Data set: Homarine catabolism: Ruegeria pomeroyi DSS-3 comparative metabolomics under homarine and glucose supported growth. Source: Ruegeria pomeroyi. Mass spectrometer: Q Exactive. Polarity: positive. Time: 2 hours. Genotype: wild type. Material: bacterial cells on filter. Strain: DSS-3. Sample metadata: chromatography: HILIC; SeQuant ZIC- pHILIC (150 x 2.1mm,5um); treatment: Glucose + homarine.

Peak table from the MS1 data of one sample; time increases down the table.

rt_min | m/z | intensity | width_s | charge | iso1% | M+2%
7.12 | 159.0765 | 6.0e4 | 7 | - | - | -
7.12 | 275.1612 | 5.9e4 | 6 | - | - | -
7.12 | 143.1180 | 5.7e4 | 19 | - | - | -
7.12 | 279.1582 | 5.4e4 | 6 | - | - | -
7.12 | 180.0957 | 5.3e4 | 7 | - | - | -
7.12 | 82.0658 | 4.7e4 | 7 | - | - | -
7.12 | 153.0660 | 4.6e4 | 3 | - | - | -
7.12 | 195.1083 | 4.6e4 | 6 | - | - | -
7.12 | 76.0764 | 4.0e4 | 6 | - | - | -
7.12 | 105.0669 | 3.9e4 | 6 | - | - | -
7.12 | 118.0619 | 3.8e4 | 6 | - | - | -
7.14 | 168.0656 | 4.6e4 | 15 | - | - | -
7.14 | 367.0940 | 1.9e4 | 16 | - | - | -
7.15 | 139.0502 | 3.6e4 | 6 | - | - | -
7.15 | 153.0739 | 3.3e4 | 44 | - | - | -
7.15 | 147.9838 | 2.2e4 | 37 | - | - | -
7.20 | 362.0861 | 5.4e4 | 14 | - | - | -
7.20 | 356.1023 | 3.7e4 | 17 | - | - | -
7.20 | 107.9672 | 2.3e4 | 61 | - | - | -
7.20 | 226.2108 | 1.6e4 | 5 | - | - | -
7.21 | 439.1493 | 5.0e4 | 16 | - | - | -
7.21 | 128.9537 | 4.4e4 | 91 | - | - | -
7.21 | 119.0717 | 4.1e4 | 22 | - | - | -
7.21 | 103.9561 | 1.9e4 | 39 | - | - | -
7.21 | 218.9366 | 1.8e4 | 58 | - | - | -
7.21 | 124.0395 | 1.7e4 | 6 | - | - | -
7.21 | 162.1278 | 1.6e4 | 8 | - | - | -
7.23 | 142.0800 | 9.5e4 | 7 | - | - | -
7.23 | 120.0780 | 2.9e4 | 16 | - | - | -
7.23 | 160.0970 | 2.2e4 | 34 | - | - | -
7.23 | 87.0640 | 1.9e4 | 33 | - | - | -
7.24 | 172.9767 | 1.1e5 | 14 | - | - | -
7.24 | 461.1314 | 5.4e4 | 11 | - | - | -
7.24 | 234.1489 | 4.8e4 | 34 | - | - | -
7.24 | 391.9604 | 3.1e4 | 6 | - | - | -
7.24 | 85.1484 | 2.2e4 | 5 | - | - | -
7.24 | 221.0922 | 2.1e4 | 7 | - | - | -
7.26 | 138.0884 | 1.9e5 | 23 | - | - | -
7.26 | 196.1161 | 1.6e5 | 28 | - | - | -
7.26 | 87.1370 | 6.5e4 | 12 | - | - | -
7.26 | 384.0648 | 2.1e4 | 17 | - | - | -
7.28 | 127.0729 | 1.3e5 | 35 | - | - | -
7.28 | 165.0540 | 5.3e4 | 15 | - | - | -
7.28 | 371.3267 | 2.2e4 | 10 | - | - | -
7.29 | 150.0585 | 1.7e5 | 14 | - | - | -
7.29 | 86.1299 | 1.4e5 | 17 | - | - | -
7.29 | 152.0707 | 1.3e5 | 20 | - | - | -
7.29 | 60.0582 | 1.0e5 | 52 | - | - | -
7.29 | 294.1183 | 7.5e4 | 15 | - | - | -
7.29 | 276.1079 | 6.8e4 | 16 | - | - | -
7.29 | 162.0088 | 4.0e4 | 53 | - | - | -
7.29 | 64.0303 | 3.8e4 | 13 | - | - | -
7.29 | 222.1125 | 3.8e4 | 10 | - | - | -
7.29 | 215.0883 | 2.1e4 | 8 | - | - | -
7.31 | 198.1250 | 9.7e4 | 18 | - | - | -
7.31 | 126.1590 | 6.9e4 | 18 | - | - | -
7.31 | 102.0554 | 6.4e4 | 16 | - | - | -
7.31 | 198.1853 | 3.9e4 | 16 | - | - | -
7.31 | 154.0770 | 3.5e4 | 21 | - | - | -
7.32 | 231.0546 | 6.6e4 | 15 | - | - | -
7.32 | 197.0413 | 5.5e4 | 16 | - | - | -
7.32 | 90.0457 | 5.3e4 | 10 | - | - | -
7.32 | 133.0318 | 4.4e4 | 11 | - | - | -
7.32 | 95.0861 | 2.9e4 | 21 | - | - | -
7.32 | 142.1228 | 2.8e4 | 42 | - | - | -
7.32 | 208.0208 | 2.7e4 | 7 | - | - | -
7.32 | 123.8660 | 2.4e4 | 25 | - | - | -
7.34 | 316.1004 | 1.5e5 | 14 | - | - | -
7.34 | 280.0978 | 9.4e4 | 12 | - | - | -
7.34 | 187.0421 | 7.1e4 | 13 | - | - | -
7.34 | 182.0481 | 4.2e4 | 38 | - | - | -
7.34 | 202.2113 | 3.3e4 | 14 | - | - | -
7.34 | 155.1180 | 2.6e4 | 7 | - | - | -
7.34 | 220.1118 | 2.2e4 | 8 | - | - | -
7.34 | 199.1807 | 2.1e4 | 6 | - | - | -
7.35 | 227.0652 | 1.4e5 | 16 | - | - | -
7.35 | 199.1270 | 6.3e4 | 4 | - | - | -
7.35 | 180.0570 | 4.0e4 | 12 | - | - | -
7.35 | 349.0878 | 3.3e4 | 6 | - | - | -
7.35 | 133.0634 | 2.6e4 | 24 | - | - | -
7.37 | 202.0127 | 7.1e4 | 15 | - | - | -
7.37 | 85.1182 | 4.2e4 | 19 | - | - | -
7.37 | 226.8143 | 3.4e4 | 20 | - | - | -
7.37 | 155.0043 | 3.0e4 | 13 | - | - | -
7.37 | 144.0656 | 2.0e4 | 4 | - | - | -
7.38 | 165.0602 | 1.4e5 | 15 | - | - | -
7.38 | 225.2075 | 1.3e5 | 144 | - | - | -
7.38 | 175.1015 | 1.0e5 | 10 | - | - | -
7.38 | 232.0925 | 9.8e4 | 9 | - | - | -
7.38 | 85.0767 | 6.8e4 | 7 | - | - | -
7.38 | 265.1365 | 4.7e4 | 11 | - | - | -
7.38 | 211.1694 | 2.9e4 | 10 | - | - | -
7.41 | 123.1000 | 2.0e5 | 53 | - | - | -
7.41 | 106.0867 | 1.6e5 | 110 | - | - | -
7.41 | 250.0511 | 1.4e5 | 96 | - | - | -
7.41 | 454.3827 | 4.1e4 | 16 | - | - | -
7.41 | 62.9825 | 3.4e4 | 85 | - | - | -
7.41 | 158.1541 | 3.4e4 | 33 | - | - | -
7.41 | 156.0768 | 2.9e4 | 5 | - | - | -
7.41 | 69.0707 | 2.8e4 | 9 | - | - | -
7.43 | 228.0917 | 1.3e5 | 11 | - | - | -
7.43 | 195.0879 | 4.0e4 | 7 | - | - | -
7.43 | 356.8808 | 3.5e4 | 10 | - | - | -
7.43 | 423.1827 | 2.5e4 | 8 | - | - | -
7.44 | 142.1170 | 2.8e4 | 7 | - | - | -
7.46 | 99.0253 | 8.0e4 | 15 | - | - | -
7.46 | 193.0949 | 5.9e4 | 62 | - | - | -
7.46 | 119.9917 | 5.8e4 | 8 | - | - | -
7.46 | 158.0750 | 5.8e4 | 15 | - | - | -
7.46 | 102.1282 | 3.9e4 | 51 | - | - | -
7.46 | 210.0796 | 2.3e4 | 7 | - | - | -
7.48 | 99.0383 | 6.8e4 | 14 | - | - | -
7.48 | 445.1647 | 5.7e4 | 23 | - | - | -
7.49 | 172.1162 | 1.6e5 | 167 | - | - | -
7.49 | 235.0806 | 6.6e4 | 40 | - | - | -
7.49 | 96.0813 | 3.5e4 | 15 | - | - | -
7.49 | 213.0936 | 2.7e4 | 51 | - | - | -
7.49 | 111.0669 | 2.5e4 | 7 | - | - | -
7.49 | 98.0606 | 2.2e4 | 5 | - | - | -
7.51 | 259.1040 | 3.1e4 | 12 | - | - | -
7.51 | 266.1002 | 2.9e4 | 6 | - | - | -
7.51 | 107.0608 | 2.8e4 | 16 | - | - | -
7.51 | 474.8936 | 2.6e4 | 4 | - | - | -
7.51 | 164.1363 | 2.5e4 | 37 | - | - | -
7.51 | 400.2446 | 2.4e4 | 5 | - | - | -
7.52 | 190.0501 | 5.6e4 | 36 | - | - | -
7.52 | 329.2799 | 4.6e4 | 89 | - | - | -
7.52 | 180.0448 | 3.5e4 | 8 | - | - | -
7.52 | 115.0507 | 3.0e4 | 7 | - | - | -
7.54 | 236.0729 | 4.2e4 | 81 | - | - | -
7.54 | 278.9032 | 3.7e4 | 57 | - | - | -
7.54 | 405.1993 | 2.7e4 | 9 | - | - | -
7.54 | 174.1256 | 2.3e4 | 13 | - | - | -
7.54 | 105.0681 | 1.9e4 | 8 | - | - | -
7.55 | 64.0166 | 1.5e5 | 61 | - | - | -
7.55 | 91.0508 | 6.9e4 | 83 | - | - | -
7.55 | 133.1053 | 6.7e4 | 9 | - | - | -
7.55 | 147.0805 | 4.2e4 | 88 | - | - | -
7.55 | 396.3949 | 3.8e4 | 48 | - | - | -
7.55 | 182.0675 | 3.2e4 | 11 | - | - | -
7.55 | 104.0374 | 2.8e4 | 8 | - | - | -
7.55 | 136.0758 | 2.2e4 | 6 | - | - | -
7.57 | 239.0647 | 7.9e4 | 13 | - | - | -
7.57 | 162.0762 | 4.0e4 | 28 | - | - | -
7.57 | 166.0864 | 3.2e4 | 88 | - | - | -
7.57 | 154.0444 | 3.1e4 | 12 | - | - | -
7.58 | 337.9832 | 4.7e4 | 10 | - | - | -
7.58 | 188.0320 | 3.5e4 | 75 | - | - | -
7.60 | 124.8975 | 1.5e5 | 16 | - | - | -
7.60 | 224.1281 | 6.6e4 | 15 | - | - | -
7.60 | 136.9944 | 4.4e4 | 11 | - | - | -
7.60 | 279.1590 | 3.9e4 | 40 | - | - | -
7.60 | 104.9685 | 3.5e4 | 18 | - | - | -
7.60 | 127.0617 | 3.3e4 | 14 | - | - | -
7.60 | 180.8829 | 2.6e4 | 6 | - | - | -
7.62 | 126.8955 | 1.6e5 | 17 | - | - | -
7.62 | 165.9881 | 9.7e4 | 17 | - | - | -
7.62 | 335.9852 | 5.6e4 | 10 | - | - | -
7.62 | 229.1993 | 5.5e4 | 47 | - | - | -
7.62 | 163.0011 | 4.5e4 | 11 | - | - | -
7.62 | 142.8694 | 4.4e4 | 53 | - | - | -
7.62 | 226.8117 | 4.1e4 | 23 | - | - | -
7.62 | 137.1075 | 2.8e4 | 13 | - | - | -
7.63 | 119.9916 | 1.5e5 | 10 | - | - | -
7.63 | 115.9480 | 4.6e4 | 17 | - | - | -
7.63 | 145.9856 | 3.7e4 | 72 | - | - | -
7.63 | 120.0658 | 2.2e4 | 19 | - | - | -
7.65 | 100.9372 | 6.2e4 | 15 | - | - | -
7.65 | 180.3802 | 6.0e4 | 16 | - | - | -
7.65 | 181.6462 | 5.9e4 | 13 | - | - | -
7.65 | 157.1701 | 5.7e4 | 32 | - | - | -
7.65 | 144.0656 | 4.2e4 | 9 | - | - | -
7.65 | 113.0462 | 3.7e4 | 71 | - | - | -
7.65 | 391.9606 | 3.4e4 | 23 | - | - | -
7.66 | 136.0217 | 5.2e4 | 29 | - | - | -
7.66 | 171.0845 | 4.6e4 | 120 | - | - | -
7.66 | 342.2024 | 4.6e4 | 14 | - | - | -
7.66 | 150.9647 | 3.8e4 | 15 | - | - | -
7.66 | 228.2322 | 3.7e4 | 14 | - | - | -
7.66 | 115.0951 | 2.4e4 | 40 | - | - | -
7.68 | 191.1107 | 1.3e5 | 41 | - | - | -
7.68 | 140.0343 | 1.2e5 | 14 | - | - | -
7.68 | 100.0398 | 5.0e4 | 56 | - | - | -
7.68 | 172.0969 | 4.3e4 | 37 | - | - | -
7.68 | 439.8914 | 4.0e4 | 6 | - | - | -
7.68 | 339.2643 | 3.5e4 | 34 | - | - | -
7.68 | 149.0599 | 2.7e4 | 15 | - | - | -
7.69 | 95.0245 | 1.6e5 | 164 | - | - | -
7.69 | 119.9916 | 1.2e5 | 6 | - | - | -
7.69 | 125.1069 | 8.3e4 | 8 | - | - | -
7.69 | 256.1657 | 6.1e4 | 69 | - | - | -
7.69 | 222.1126 | 5.1e4 | 26 | - | - | -
7.69 | 112.0622 | 3.6e4 | 26 | - | - | -
7.71 | 176.1396 | 7.6e4 | 16 | - | - | -
7.71 | 113.1078 | 7.3e4 | 20 | - | - | -
7.71 | 187.0369 | 5.4e4 | 15 | - | - | -
7.71 | 110.0605 | 3.6e4 | 11 | - | - | -
7.71 | 133.0632 | 2.4e4 | 8 | - | - | -
7.71 | 192.1749 | 2.2e4 | 38 | - | - | -
7.73 | 126.1046 | 1.5e5 | 9 | - | - | -
